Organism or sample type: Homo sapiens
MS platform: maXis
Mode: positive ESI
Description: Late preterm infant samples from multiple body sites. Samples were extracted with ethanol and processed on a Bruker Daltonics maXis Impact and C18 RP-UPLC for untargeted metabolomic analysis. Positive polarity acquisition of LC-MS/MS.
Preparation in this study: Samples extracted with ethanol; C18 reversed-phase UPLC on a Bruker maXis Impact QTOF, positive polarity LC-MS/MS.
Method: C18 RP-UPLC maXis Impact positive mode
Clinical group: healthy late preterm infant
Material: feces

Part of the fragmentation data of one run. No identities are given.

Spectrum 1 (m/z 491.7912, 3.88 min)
           MZ abundance (%)
     447.2383            15
     385.0508            36
     303.0319            23
     301.0969            19
     285.0626            63
     283.1441            16
     281.1654            21
     267.1628            23
     267.0544            48
     262.1227            18
     251.0804            18
     233.0765            31
     215.0227            36
     197.0093            16
     177.1108            57
     166.0901            21
     149.0596            33
     144.0768            45
     133.0848            89
     107.0860            17
     105.0319            27
      89.0604           100

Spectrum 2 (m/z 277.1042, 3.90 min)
           MZ abundance (%)
     277.1039           100
     237.0928             3
     233.1722             9
     232.1680            31
     215.0237             5
     214.1589            15
     197.0098             3
     156.0770             4
     137.0914             3
     130.0645             8
     120.0799            11
     119.0740            12
     118.0658             3
     105.0703             3
     105.0330            10
     103.0550             3
      95.0855             2

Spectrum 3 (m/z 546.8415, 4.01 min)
           MZ abundance (%)
     545.2863             2
     339.1082             3
     338.1069            16
     337.1038           100
     233.0786            18
     133.0868             7
      89.0606             3

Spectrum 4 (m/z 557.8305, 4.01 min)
           MZ abundance (%)
     556.1845            14
     555.2142            13
     349.2030            17
     349.1616            13
     337.1008            28
     285.0640            29
     283.1724            13
     277.0963            56
     259.0830            30
     247.0855            16
     241.0681            17
     240.1104            15
     221.1371            18
     177.1120            46
     166.0870            19
     149.0587            26
     146.0945            16
     144.0767            17
     134.0894            16
     133.0866           100
     102.0679            20
      89.0610            77

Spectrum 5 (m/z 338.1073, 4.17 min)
           MZ abundance (%)
     338.1104            96
     336.1893            28
     285.0674            31
     267.0544            28
     215.0209           100
     197.0159            45
     179.0010            52
     176.0712            28
     149.0583            44
     105.0335            33

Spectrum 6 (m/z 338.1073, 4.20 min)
           MZ abundance (%)
     338.1080           100
     336.1889            34
     216.0217            22
     215.0225            51
     197.0108            58
     179.0008            48
     149.0571            26
     130.0655            24
     105.0334            31

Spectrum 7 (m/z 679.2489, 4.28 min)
           MZ abundance (%)
     391.0831             5
     366.1385            20
     365.1992             2
     365.1354           100
     363.2107             2
     338.1059            17
     337.1042            63
     335.1841             2
     105.0344             2

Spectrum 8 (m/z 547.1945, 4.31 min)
           MZ abundance (%)
     339.1081             4
     338.1067            26
     337.1037           100
     233.0786            15

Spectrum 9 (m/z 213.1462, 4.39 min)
           MZ abundance (%)
     150.0626             8
     149.0598            48
     135.1167             3
     133.1023             4
     107.0857             5
     106.0371            12
     105.0340           100
      96.0523             2
      95.0489            11
      93.0692             2
      81.0709             2
      77.0392             8

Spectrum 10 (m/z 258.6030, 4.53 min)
           MZ abundance (%)
     233.0321             6
     229.0363             5
     219.0164             3
     216.0252             8
     215.0223            94
     211.0263             5
     209.0685             3
     198.0148             4
     197.0116            56
     193.0170             3
     191.0582             3
     180.0058             3
     179.0015            37
     164.0787             4
     163.0752            25
     160.9911            11
     151.0284             3
     149.0126             2
     133.0168             3
     106.0372             8
     105.0337           100
      95.0498             7

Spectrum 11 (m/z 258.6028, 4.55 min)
           MZ abundance (%)
     233.0333             7
     229.0368             5
     216.0258             9
     215.0224           100
     211.0259             6
     209.0692             3
     198.0161             6
     197.0120            66
     193.0168             3
     191.0592             4
     179.0015            33
     164.0782             5
     163.0754            28
     160.9907            16
     151.0279             4
     133.0169             5
     131.0017             3
     117.0017             3
     106.0371             9
     105.0339            95
      95.0497             6
      77.0403             4

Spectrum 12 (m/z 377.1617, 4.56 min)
           MZ abundance (%)
     314.0992             3
     313.0953            27
     296.0870             2
     295.0850            17
     277.0734             2
     267.1118             2
     259.1039             4
     258.1011           100
     255.0534             3
     249.1017             2
     233.0319             4
     216.0252             3
     215.0224            38
     209.0693             8
     197.0123            21
     191.0592             5
     179.0017            10
     163.0755             4
     160.9910             4
     106.0370             2
     105.0338            32

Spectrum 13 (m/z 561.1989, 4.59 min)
           MZ abundance (%)
     515.1923             3
     342.0930            12
     341.0911            72
     337.1024             3
     324.0835            15
     323.1796             3
     323.0800           100
     321.1629             4
     314.0976             6
     313.0951            49
     296.0883             4
     295.0851            30
     277.0747             4
     261.1093             9
     255.0542             6
     237.0430             4
     233.0349             2
     216.0257             3
     215.0214            33
     197.0119            15
     179.0017             9
     160.9912             3

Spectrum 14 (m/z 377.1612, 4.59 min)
           MZ abundance (%)
     314.1007             4
     313.0956            27
     296.0901             3
     295.0845            30
     277.0755             5
     258.1012           100
     255.0535             4
     233.0332             5
     216.0263             5
     215.0222            64
     209.0686            15
     206.0886             4
     197.0834            14
     197.0118            39
     191.0592            13
     179.0011            20
     177.0649             3
     163.0759             5
     160.9916            11
     149.0579             5
     133.0180             4
     105.0332            33

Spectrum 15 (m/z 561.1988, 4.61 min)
           MZ abundance (%)
     515.1921             4
     399.1080             3
     343.0919             2
     342.0920            12
     341.0894            85
     325.0860             2
     324.0833            16
     323.0794           100
     314.1006             7
     313.0945            58
     296.0870             7
     295.0839            41
     277.0730             4
     261.1090             5
     255.0520             8
     237.0431             3
     233.0327             4
     216.0284             3
     215.0225            36
     197.0125            21
     179.0011            10
     160.9915             3

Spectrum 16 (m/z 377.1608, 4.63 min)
           MZ abundance (%)
     314.0988             4
     313.0946            32
     296.0882             7
     295.0846            55
     277.0747             9
     259.1043             5
     258.1009           100
     255.0530             5
     233.0334             5
     216.0250             6
     215.0224            77
     209.0685            11
     206.0880            12
     197.0827            25
     197.0119            42
     191.0587            10
     179.0016            22
     173.0484             4
     160.9914             9
     154.0756             4
     145.0704            11
     105.0337            22

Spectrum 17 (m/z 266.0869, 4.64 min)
           MZ abundance (%)
     253.0128            30
     235.0052             8
     230.9943             6
     212.9855            26
     209.0253            31
     207.0306             6
     194.9775             9
     194.0240             6
     182.9731             5
     169.9956             6
     168.9946            46
     166.9987             7
     164.9624             8
     163.0740            12
     151.9857            11
     150.9843           100
     148.9886             8
     134.9908             9
     132.9732            11
     105.0343            65
      95.0492             7
      81.0346             8

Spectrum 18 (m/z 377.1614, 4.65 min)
           MZ abundance (%)
     319.0496             5
     313.0952            36
     296.0884             7
     295.0850            61
     277.0748             9
     259.1026             5
     258.1010           100
     255.0544             9
     233.0322            10
     216.0258             7
     215.0224            99
     209.0672            14
     207.0534             5
     206.0881            15
     197.0833            23
     197.0120            55
     191.0586            13
     179.0017            28
     160.9911            12
     154.0750             5
     145.0693            10
     105.0338            30

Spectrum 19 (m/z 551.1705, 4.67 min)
           MZ abundance (%)
     549.2969             4
     515.1895             9
     417.1241             5
     399.1061             6
     337.1017             4
     333.0598            31
     332.0627            13
     331.0607            93
     314.0968            12
     313.0945           100
     313.0540            18
     296.0887            10
     295.0848            81
     277.0774             7
     261.1101             6
     255.0534            13
     233.0329             6
     215.0226            57
     197.0115            35
     179.0017            14
     163.0753            10
     160.9925             5

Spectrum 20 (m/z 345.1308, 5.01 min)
           MZ abundance (%)
     345.1315            22
     285.1010             4
     275.1982             4
     239.1038             3
     239.0703             4
     215.0238             6
     197.0132             5
     195.0862             3
     180.0756             6
     179.0703            50
     179.0012             7
     164.0789             7
     163.1122             3
     163.0757            87
     150.0640             5
     149.0595            33
     139.1128             3
     135.0444            37
     133.1036             3
     106.0370             6
     105.0337           100
      93.0723             4

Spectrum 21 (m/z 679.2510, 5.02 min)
           MZ abundance (%)
     485.0677             3
     391.0860             4
     387.2033             3
     385.1896             4
     368.1149             3
     367.1167            24
     366.1377            21
     365.1350           100
     351.2145             4
     339.1067             3
     338.1080            11
     337.1046            76
     337.0302             2
     334.1035             3
     333.1086             5
     332.1046            29
     285.1019             4
     247.0862             7
     229.0752             3
     177.0282             7
     140.0128             3

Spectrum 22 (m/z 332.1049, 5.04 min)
           MZ abundance (%)
     332.1064             4
     215.0228             3
     177.0290            17
     150.0633             8
     149.0601           100
     140.0135            20
     106.0383             2
     105.0339            30

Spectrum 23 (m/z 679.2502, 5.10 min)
           MZ abundance (%)
     676.4073             3
     391.0826             3
     387.2072             3
     385.1860             4
     373.0750             2
     367.1421             4
     366.1389            24
     365.1352           100
     338.1065             8
     337.1050            50

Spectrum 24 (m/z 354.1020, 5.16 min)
           MZ abundance (%)
     354.1035           100
     267.1145            29
     215.0231            47
     197.0099            14
     179.0065            19
     149.0574            14
     135.1153            12
     121.0273            19
     105.0323            41

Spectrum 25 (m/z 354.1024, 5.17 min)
           MZ abundance (%)
     354.1038           100
     313.0969            16
     267.1196            55
     215.0226            56
     197.0106            16
     179.0009            17
     149.0610            34
     121.0283            15
     107.0856            15
     105.0332            15
      95.0493            16
      93.0699            15
      81.0705            16

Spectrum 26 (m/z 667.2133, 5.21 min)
           MZ abundance (%)
     665.3531             4
     622.0325            12
     427.1057             5
     365.1317             5
     355.1040             7
     354.0999            12
     353.1830             5
     353.0995           100
     351.2061             6
     338.1073            17
     337.1042            86

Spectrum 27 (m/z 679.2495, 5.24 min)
           MZ abundance (%)
     366.1390            10
     365.1356            39
     354.1016            10
     353.0984           100
     338.1057             3
     337.1037            22

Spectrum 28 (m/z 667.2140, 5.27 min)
           MZ abundance (%)
     610.2542             3
     609.2527            17
     549.2307            10
     489.2065             4
     355.1059             3
     354.1022            15
     353.0982            90
     351.1792             3
     339.1112             2
     338.1071            21
     337.1039           100
     335.2189             6
     335.1840             4
     287.1612             3
     227.1435             6
     169.1039             2

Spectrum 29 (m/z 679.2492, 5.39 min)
           MZ abundance (%)
     410.1618             2
     409.1648             3
     391.0888             5
     383.1694             2
     367.1358             4
     366.1375            18
     365.1354           100
     365.0870             4
     365.0587             2
     363.2092             2
     338.1057            11
     337.1048            46
     105.0346             2

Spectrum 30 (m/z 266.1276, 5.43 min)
           MZ abundance (%)
     237.0642           100
     225.0636            19
     219.0541            92
     208.9969            28
     207.0550            20
     205.0374            13
     201.0438            38
     190.9841            23
     183.0320            12
     167.0580            28
     165.0057            19
     162.9910            27
     149.0487            25
     146.9963            23
     144.9812            32
     140.0050            17
     131.0379            12
     128.9844            15
     126.9702            21
     114.0075            25
     110.9753            16
      89.0244            13
